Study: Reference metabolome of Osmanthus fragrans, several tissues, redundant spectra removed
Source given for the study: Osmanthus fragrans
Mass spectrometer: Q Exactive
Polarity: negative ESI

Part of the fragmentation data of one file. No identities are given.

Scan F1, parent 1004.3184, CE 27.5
85.0294 22
113.0245 26
133.0295 117
134.0375 39
135.0451 671
161.0243 228
179.0347 999
180.0381 23
487.1453 151
866.2495 31

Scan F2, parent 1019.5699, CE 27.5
78.9589 117
152.9957 175
227.0319 21
277.2168 970
278.2198 52
505.2566 999
506.2598 68

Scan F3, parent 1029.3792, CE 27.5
85.0294 39
95.0139 20
113.0244 102
132.0215 24
133.0294 305
135.0451 109
139.1127 30
161.0242 873
162.0275 25
179.0346 22
181.1232 21
183.1022 35
243.1233 168
405.1760 77
461.1648 45
623.1973 999
624.2003 89

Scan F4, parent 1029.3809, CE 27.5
85.0294 47
113.0244 101
132.0217 27
133.0294 314
135.0451 124
161.0243 894
162.0277 22
179.0349 27
461.1660 48
623.1974 999
624.2010 96

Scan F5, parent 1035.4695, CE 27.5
116.0505 227
124.0402 38
142.0660 415
149.0606 62
150.0555 22
154.0533 23
162.0559 26
168.0816 52
176.0712 49
194.0819 58
203.0822 23
219.0922 32
247.0872 83
251.0822 46
273.1028 66
279.1136 59
305.1290 217
323.1394 999
324.1426 64
367.1291 22
547.2076 343
548.2103 35

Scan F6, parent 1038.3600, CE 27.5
85.0295 40
113.0244 55
117.0346 25
132.0216 62
133.0294 555
134.0374 143
135.0451 386
137.0245 33
161.0242 999
162.0278 25
175.0395 23
178.0269 54
179.0347 324
193.0502 121
199.0396 27
370.0921 71
371.0996 32
858.2829 36
868.2651 41
900.2920 248
901.2957 32
1038.3602 253

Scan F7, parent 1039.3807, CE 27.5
121.0294 31
136.0164 602
151.0399 814
152.0434 20
161.0453 26
342.1102 47
357.1337 999
358.1372 57

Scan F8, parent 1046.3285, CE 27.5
85.0294 28
113.0244 37
133.0294 152
134.0374 48
135.0451 703
161.0242 292
179.0347 999
180.0381 24
248.0710 20
308.0923 64
472.1388 21
487.1450 172
780.2135 23
822.2237 73

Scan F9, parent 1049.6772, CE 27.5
78.9589 160
152.9956 27
168.0428 28
224.0689 88
255.2325 999
256.2357 46
480.3085 970
481.3121 64
554.3457 60

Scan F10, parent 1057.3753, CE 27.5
85.0294 41
113.0244 95
133.0294 312
135.0451 114
161.0242 880
162.0275 23
179.0347 25
461.1660 44
623.1971 999
624.1998 98

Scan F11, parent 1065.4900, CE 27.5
85.0294 45
89.0244 28
101.0243 28
113.0244 82
123.0453 20
132.0216 70
133.0294 592
135.0451 165
161.0242 999
162.0277 29
179.0347 28
459.2956 25
461.1655 36
903.4577 36
1065.4891 839

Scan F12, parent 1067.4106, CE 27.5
85.0294 24
93.0345 46
101.0243 28
113.0244 25
121.0294 446
135.0451 34
151.0399 26
161.0454 59
356.1258 786
357.1292 45
371.1492 999
372.1524 66

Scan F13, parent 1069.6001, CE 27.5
78.9589 75
242.0791 34
277.2167 996
278.2204 48
502.2933 999
503.2968 79
552.2858 52

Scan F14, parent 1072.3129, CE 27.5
85.0293 48
89.0244 27
95.0138 23
101.0243 22
113.0243 120
121.0294 29
123.0452 21
132.0215 49
133.0294 449
135.0451 172
149.0242 22
153.0555 22
161.0242 999
162.0275 30
179.0348 38
315.1082 22
461.1658 102
623.1965 55
665.2075 23
745.2289 26
847.2781 47
1009.3178 737
1010.3212 129

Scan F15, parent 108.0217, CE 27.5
67.0188 24
67.0302 17
108.0216 999

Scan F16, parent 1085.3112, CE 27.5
133.0293 67
151.0035 40
175.0398 40
199.0397 21
285.0399 999
286.0432 42
447.0924 195
637.2125 43

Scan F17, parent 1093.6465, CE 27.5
78.9589 73
242.0795 32
277.2168 999
278.2202 49
502.2932 979
503.2966 66
576.3300 49

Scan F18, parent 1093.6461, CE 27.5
78.9590 180
152.9956 31
168.0430 26
224.0690 79
277.2168 699
278.2202 33
502.2933 999
503.2968 70
576.3301 43

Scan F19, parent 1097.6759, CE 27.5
78.9589 60
79.9572 31
80.9650 175
94.9807 46
148.9913 21
164.9859 35
225.0070 72
242.0794 24
279.2323 999
280.2357 50
504.3087 793
505.3120 54
577.2676 277
578.2698 293
578.3473 32
579.2698 33

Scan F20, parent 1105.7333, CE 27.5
117.0346 172
119.0501 66
145.0294 458
163.0399 47
471.3473 183
589.3895 31
615.3687 25
633.3786 999
634.3820 123

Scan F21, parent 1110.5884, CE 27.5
78.9589 417
96.9695 68
152.9957 524
223.0010 78
241.0116 149
277.2168 291
315.0483 54
593.2723 999
594.2756 86

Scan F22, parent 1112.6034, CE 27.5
78.9589 619
96.9695 78
150.9800 22
152.9957 999
171.0062 33
225.0166 48
243.0272 49
277.2168 149
317.0639 58
593.2724 22
594.2768 32
595.2877 942
596.2910 80

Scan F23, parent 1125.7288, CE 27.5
89.0243 38
101.0243 38
235.0820 24
255.2326 117
397.1344 373
415.1451 92
471.3471 999
472.3504 100
653.3744 142

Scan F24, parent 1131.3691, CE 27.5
93.0344 26
111.0085 32
121.0294 82
132.0215 50
133.0294 348
134.0376 44
135.0451 224
149.0607 20
160.0164 60
161.0242 751
162.0277 26
175.0397 69
177.0555 36
179.0347 142
193.0505 25
221.0450 25
307.0819 38
323.0765 106
337.0914 25
356.1259 91
371.1489 34
695.2332 999
696.2367 135
709.2485 84

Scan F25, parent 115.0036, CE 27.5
69.1077 36
69.3002 287
69.3044 107
71.0137 999
115.0036 131

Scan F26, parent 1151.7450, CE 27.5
89.0244 25
101.0244 29
235.0817 22
281.2481 111
397.1344 320
415.1451 90
471.3473 999
472.3507 108
679.3899 95

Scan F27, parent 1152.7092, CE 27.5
117.0345 243
119.0501 104
145.0293 638
163.0398 77
224.0688 25
279.2325 329
504.3089 721
505.3118 49
589.3904 45
615.3657 39
633.3784 999
634.3818 129

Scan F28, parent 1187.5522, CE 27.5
96.9695 73
152.9957 549
223.0009 81
241.0115 155
277.2167 334
278.2199 25
315.0481 61
593.2722 999
594.2755 102

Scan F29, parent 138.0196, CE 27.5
94.0378 13
108.0216 538
109.0248 19
111.0087 25
138.0195 999

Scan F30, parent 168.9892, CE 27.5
85.1006 12
95.0498 21
125.0243 39
137.0604 16
139.0038 39
168.9892 999

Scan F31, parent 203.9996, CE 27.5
59.0137 128
60.0171 47
61.9882 999

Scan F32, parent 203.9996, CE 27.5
59.0137 109
60.0170 41
61.9882 999

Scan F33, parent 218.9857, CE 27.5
58.0047 38
59.0138 78
135.0333 42
154.8117 36
189.0185 42
218.9857 999

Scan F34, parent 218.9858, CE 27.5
59.0138 123
61.9880 29
70.9367 39
72.0082 23
142.1743 24
160.1362 24
202.9375 28
204.0424 36
218.9857 999

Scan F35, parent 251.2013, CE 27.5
59.0135 17
251.2011 999

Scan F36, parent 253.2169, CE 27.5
59.0137 35
69.6889 12
253.2168 999

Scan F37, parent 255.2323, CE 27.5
255.2325 999

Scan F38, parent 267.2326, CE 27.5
59.0136 24
65.0030 14
79.9567 10
96.9599 12
98.9558 29
107.0132 10
151.0037 10
267.2325 999

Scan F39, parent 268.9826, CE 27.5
70.0163 52
70.0200 31
118.9924 437
212.0304 20
225.9361 16
268.9825 999

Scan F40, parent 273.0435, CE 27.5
120.9964 22
121.0294 44
123.0449 20
139.9935 35
151.0399 45
155.0170 86
185.0275 999
186.0308 40
273.0432 107

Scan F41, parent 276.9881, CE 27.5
78.9589 999
96.9695 276
134.9607 74
136.9399 260
158.9253 26
178.9503 389
179.0113 66
179.9514 27
216.8956 110
234.9065 26
276.9879 834

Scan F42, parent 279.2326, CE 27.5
279.2325 999

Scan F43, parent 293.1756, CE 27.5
71.0138 90
177.0918 54
192.1152 70
205.1230 76
218.0944 24
220.1466 501
221.1543 999
222.1576 76
236.1050 694
237.1088 54
275.2002 20
293.1754 108

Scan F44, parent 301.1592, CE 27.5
59.0136 24
61.9882 11
62.9645 8
71.0134 10
123.0089 8
217.0726 21
271.0601 8
286.1366 21
301.1595 999

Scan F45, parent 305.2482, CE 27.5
59.0137 11
61.9882 5
112.9854 5
303.2320 6
305.2480 999

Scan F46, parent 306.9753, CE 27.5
59.0138 41
61.9882 999
162.9910 23
163.9865 37
164.9636 430
165.9230 46
165.9643 27
176.9809 54
206.9742 175
306.9754 140

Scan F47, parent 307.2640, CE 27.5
59.0139 30
135.0450 106
179.0348 93
307.2638 999

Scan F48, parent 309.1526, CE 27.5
59.0137 38
107.0867 20
119.0868 30
148.0529 579
149.0556 25
171.1025 123
179.0169 80
180.0426 999
181.0457 56
185.1187 21
209.1544 26
229.1963 26
265.2167 207
273.1854 64
291.1961 91
309.1480 65

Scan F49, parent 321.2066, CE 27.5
59.0137 999
321.2064 590

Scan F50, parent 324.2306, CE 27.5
59.0137 999
71.0136 199
171.1023 250
201.1125 302

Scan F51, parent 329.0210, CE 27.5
59.0137 431
115.0248 22
117.0040 50
143.0199 32
159.0147 663
160.0155 44
168.9991 38
170.9781 54
187.0095 999
188.0046 170
201.0251 141
274.9941 21
329.0218 35
